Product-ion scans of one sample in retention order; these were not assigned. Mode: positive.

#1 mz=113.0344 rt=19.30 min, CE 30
56.8710 = 9999; 70.6045 = 9892;
79.1088 = 9843

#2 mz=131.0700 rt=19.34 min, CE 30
58.9980 = 8647; 69.6470 = 9999;
92.7504 = 9189

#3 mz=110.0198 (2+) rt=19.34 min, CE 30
62.3772 = 2678; 67.9026 = 2646;
68.6763 = 3315; 68.6795 = 9999;
77.4817 = 2593; 97.4267 = 3803;
105.0251 = 2571; 204.5278 = 2741

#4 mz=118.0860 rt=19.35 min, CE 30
51.6101 = 4975; 52.1446 = 6039;
62.7180 = 6401; 68.5334 = 5742;
69.3219 = 9999; 69.3251 = 7904;
97.4239 = 8857; 107.7906 = 5444

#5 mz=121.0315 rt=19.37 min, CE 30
51.8853 = 7875; 69.4787 = 8764;
90.4944 = 7675; 97.3218 = 7499;
97.4272 = 9999; 99.9173 = 8373;
104.6845 = 9730; 108.7835 = 8461

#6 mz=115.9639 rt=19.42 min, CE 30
75.6956 = 9618; 83.6654 = 9999;
91.2249 = 8285

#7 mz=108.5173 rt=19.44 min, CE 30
70.7007 = 8207; 78.0085 = 7245;
97.4270 = 9999; 99.7572 = 8061

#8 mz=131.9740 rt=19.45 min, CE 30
66.1531 = 7524; 70.9221 = 9999;
72.9379 = 7851; 121.1051 = 8769

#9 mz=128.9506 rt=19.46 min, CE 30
50.3332 = 7626; 70.6213 = 9999

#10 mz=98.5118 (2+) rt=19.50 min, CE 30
50.7131 = 489; 53.0392 = 747;
53.6048 = 533; 55.0548 = 1234;
55.9350 = 1094; 56.9428 = 1504;
57.0703 = 490; 57.9355 = 4236;
61.7757 = 573; 68.6015 = 671;
70.0656 = 2110; 71.0496 = 722;
72.9377 = 3888; 79.0545 = 2752;
80.0495 = 540; 81.0702 = 9999;
87.0042 = 6090; 88.0044 = 1638;
90.9478 = 1211; 96.0091 = 1802;
97.0095 = 2258; 98.5121 = 811;
108.9579 = 654; 113.9636 = 4137;
115.9643 = 1568; 116.9721 = 1184;
116.9940 = 603; 131.9743 = 2613;
165.0397 = 583

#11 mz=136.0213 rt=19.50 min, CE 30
63.5232 = 4045; 71.6808 = 4243;
75.9463 = 3642; 86.8477 = 4502;
125.3520 = 4506; 126.2626 = 5048;
136.0215 = 9999

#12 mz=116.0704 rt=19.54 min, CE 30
70.6041 = 9062; 77.5670 = 9281;
89.6266 = 9999; 108.0334 = 9789;
113.7769 = 9169

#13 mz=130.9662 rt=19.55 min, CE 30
50.2215 = 9223; 57.2843 = 9999;
66.5430 = 9418; 66.8017 = 8808;
78.2732 = 8066; 91.3429 = 9657;
91.4153 = 8485; 94.6003 = 8554

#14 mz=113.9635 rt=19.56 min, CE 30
60.2886 = 3664; 69.1114 = 9999;
71.7242 = 3764; 87.3640 = 4133;
91.9030 = 3313; 97.4233 = 5161;
101.8767 = 3144; 109.0025 = 3144

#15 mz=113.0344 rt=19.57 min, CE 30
52.1461 = 6596; 59.5816 = 8368;
60.3968 = 9037; 69.5835 = 8051;
85.8385 = 8022; 88.4853 = 7397;
89.1964 = 9999; 95.8308 = 9130

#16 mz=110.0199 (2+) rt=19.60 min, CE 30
51.9822 = 8539; 68.3510 = 8344;
101.0039 = 9638; 107.6138 = 8603;
112.3281 = 8842; 114.4330 = 8193;
174.8402 = 9999; 187.6039 = 7714;
200.9039 = 8778

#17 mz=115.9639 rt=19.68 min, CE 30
50.4194 = 8183; 72.6818 = 9999;
74.3199 = 9696; 82.9405 = 8886;
90.8639 = 8324; 99.1037 = 8490;
110.3802 = 8036

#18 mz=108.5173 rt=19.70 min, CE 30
52.5101 = 7558; 57.8472 = 8930;
64.0751 = 8979; 90.1270 = 9999

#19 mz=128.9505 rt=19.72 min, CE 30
50.9659 = 6718; 52.3886 = 7035;
79.6655 = 7944; 97.4242 = 9999

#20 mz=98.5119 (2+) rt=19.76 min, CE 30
52.6694 = 454; 53.0391 = 544;
55.0548 = 953; 55.9350 = 480;
56.9428 = 859; 57.9354 = 2879;
70.0225 = 603; 70.0655 = 1104;
70.3765 = 399; 71.0496 = 849;
72.9376 = 3948; 75.4790 = 470;
77.9991 = 498; 79.0545 = 2771;
81.0701 = 9999; 87.0041 = 4525;
88.0044 = 1417; 88.6473 = 511;
90.9475 = 1782; 97.0096 = 1241;
98.5118 = 811; 108.9583 = 626;
113.9637 = 3481; 115.9640 = 1589;
116.9724 = 569; 131.9742 = 2916;
133.9749 = 958; 145.2746 = 421;
153.3435 = 418; 191.4709 = 524

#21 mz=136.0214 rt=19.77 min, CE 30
59.5928 = 3210; 70.7606 = 3286;
71.7680 = 3217; 71.9675 = 3481;
77.4126 = 3366; 89.8512 = 3164;
97.4249 = 3874; 136.0219 = 9999

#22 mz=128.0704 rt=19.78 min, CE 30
56.5363 = 7778; 59.8102 = 7084;
67.9235 = 7538; 69.8608 = 7123;
71.1000 = 7714; 89.3770 = 9999;
113.2602 = 7792

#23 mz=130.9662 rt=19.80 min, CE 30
58.0440 = 9667; 70.4770 = 8251;
95.3537 = 9218; 98.6404 = 9999

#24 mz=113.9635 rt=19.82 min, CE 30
52.9436 = 3108; 67.3390 = 4514;
69.1094 = 4765; 69.1128 = 9999;
69.8443 = 2859; 84.1269 = 3828;
97.4277 = 3432

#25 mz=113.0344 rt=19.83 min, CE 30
58.6772 = 9652; 62.6586 = 9999;
102.7336 = 9218

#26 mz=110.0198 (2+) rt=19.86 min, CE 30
50.4681 = 8056; 51.4864 = 7983;
51.6967 = 8188; 54.0661 = 7948;
56.5744 = 8315; 59.9063 = 8251;
61.7867 = 8017; 69.9376 = 9999;
83.1678 = 9076; 91.8753 = 7895;
93.9011 = 7861; 97.4213 = 8686;
97.4275 = 9516; 100.5022 = 8344;
106.3068 = 7821; 119.6053 = 8256;
126.2181 = 7773; 126.6715 = 8153;
126.9174 = 8617; 129.0356 = 8173;
144.1582 = 8027; 144.3299 = 8046;
155.5796 = 7929; 155.7313 = 8383;
156.1115 = 7748; 157.3277 = 8276;
161.8449 = 8232; 179.6514 = 9193;
179.9986 = 7914; 184.9107 = 7919;
191.7817 = 8144; 192.9124 = 8495;
192.9316 = 7826; 201.4985 = 7880;
205.8524 = 8505; 216.2583 = 8319

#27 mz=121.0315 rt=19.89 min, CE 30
51.5413 = 9999; 52.4849 = 9896

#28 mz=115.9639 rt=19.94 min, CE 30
50.4079 = 7553; 65.5158 = 8095;
76.1118 = 9999; 78.1721 = 8461;
85.2847 = 8817; 97.9808 = 8285

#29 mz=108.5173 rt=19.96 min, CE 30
61.6501 = 9604; 62.3729 = 9198;
63.2216 = 9438; 63.7122 = 9877;
65.2901 = 9999; 74.4562 = 9779

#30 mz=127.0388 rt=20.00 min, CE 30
54.5845 = 4423; 54.5873 = 4294;
54.6381 = 5053; 69.5651 = 9999;
77.9038 = 4345; 78.1994 = 4689;
82.7558 = 4614; 92.2322 = 4294;
97.4262 = 6879; 113.7562 = 4729

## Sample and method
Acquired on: Thermo Scientific Q Exactive Plus
Accession: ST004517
